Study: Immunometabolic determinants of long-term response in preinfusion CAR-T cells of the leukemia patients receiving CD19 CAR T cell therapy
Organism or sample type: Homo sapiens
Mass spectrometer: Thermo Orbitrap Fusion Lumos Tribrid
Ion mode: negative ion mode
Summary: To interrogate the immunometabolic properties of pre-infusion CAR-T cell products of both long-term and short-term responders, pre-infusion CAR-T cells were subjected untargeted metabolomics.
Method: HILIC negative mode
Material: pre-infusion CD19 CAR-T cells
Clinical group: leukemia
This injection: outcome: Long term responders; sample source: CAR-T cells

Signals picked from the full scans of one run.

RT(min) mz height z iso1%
7.97 363.091 3.0e4 - -
7.97 383.065 2.7e4 - -
7.98 124.122 2.8e5 - -
7.98 202.074 2.8e4 - -
7.99 237.950 3.3e4 - -
7.99 215.017 3.2e4 - -
8.00 94.981 2.9e5 - -
8.00 99.009 8.2e4 - -
8.00 178.293 5.8e4 - -
8.00 145.014 4.2e4 - -
8.00 183.103 3.0e4 - -
8.01 73.029 2.1e5 - -
8.01 173.118 2.7e4 - -
8.02 156.028 3.8e4 - -
8.03 124.122 2.6e5 - -
8.03 98.025 1.3e5 - -
8.03 74.025 1.0e5 - -
8.03 202.474 9.9e4 - -
8.03 311.098 5.0e4 - -
8.03 150.023 2.8e4 - -
8.03 154.015 2.6e4 - -
8.03 116.929 2.0e5 - -
8.03 494.828 4.2e4 - -
8.04 113.024 1.3e5 - -
8.04 172.965 3.7e4 - -
8.04 172.966 3.6e4 - -
8.05 458.898 3.3e4 - -
8.06 374.894 2.6e5 - -
8.06 371.119 1.9e5 - -
8.06 202.049 8.0e4 - -
8.06 335.938 8.0e4 - -
8.06 453.123 5.0e4 - -
8.06 89.814 4.2e4 - -
8.06 436.858 3.4e4 - -
8.06 321.049 2.8e4 - -
8.06 392.906 2.8e4 - -
8.06 196.903 2.6e4 - -
8.07 215.092 3.2e4 - -
8.07 496.835 2.8e4 - -
8.08 394.905 8.2e4 - -
8.10 316.926 8.9e4 - -
8.10 306.040 4.9e4 - -
8.11 115.040 1.9e5 - -
8.11 253.086 3.1e4 - -
8.11 202.038 4.1e4 - -
8.12 91.030 1.3e5 - -
8.12 195.051 1.2e5 - -
8.12 255.075 1.0e5 - -
8.12 154.966 6.2e4 - -
8.13 155.947 9.5e4 - -
8.13 280.997 8.7e4 - -
8.13 287.911 7.9e4 - -
8.13 332.884 7.3e4 - -
8.13 252.978 6.7e4 - -
8.13 336.935 5.4e4 - -
8.13 376.892 4.4e4 - -
8.13 221.004 3.1e4 - -
8.13 89.814 3.0e4 - -
8.14 124.122 2.5e5 - -
8.14 98.025 1.3e5 - -
8.14 398.931 6.6e4 - -
8.14 202.475 6.5e4 - -
8.14 195.089 3.0e4 - -
8.15 94.981 2.9e5 - -
8.15 129.056 1.7e5 - -
8.15 174.962 5.6e4 - -
8.15 202.045 4.3e4 - -
8.15 270.898 2.7e4 - -
8.16 235.953 3.0e5 - -
8.16 250.981 1.6e5 - -
8.16 257.960 1.5e5 - -
8.16 258.958 1.1e5 - -
8.16 398.120 6.8e4 - -
8.16 317.120 5.4e4 - -
8.16 243.083 4.6e4 - -
8.16 289.908 3.1e4 - -
8.16 214.913 2.8e4 - -
8.17 198.991 6.3e4 - -
8.17 257.015 4.2e4 - -
8.17 117.929 2.8e4 - -
8.17 218.066 2.7e4 - -
8.18 202.089 3.1e5 - -
8.18 128.035 2.0e5 - -
8.18 316.982 9.9e4 - -
8.18 178.984 7.8e4 - -
8.18 268.901 5.4e4 - -
8.18 232.935 3.0e4 - -
8.20 124.122 2.4e5 - -
8.20 133.014 2.0e5 - -
8.20 346.879 3.3e4 - -
8.20 125.036 3.2e4 - -
8.20 378.994 2.6e4 - -
8.21 227.065 2.1e5 1 7
8.21 457.168 5.7e4 - -
8.21 354.073 3.7e4 - -
8.21 397.004 3.5e4 - -
8.22 127.051 1.6e5 - -
8.22 313.113 3.5e4 - -
8.23 214.048 3.0e5 1 8
8.23 96.970 2.4e5 - -
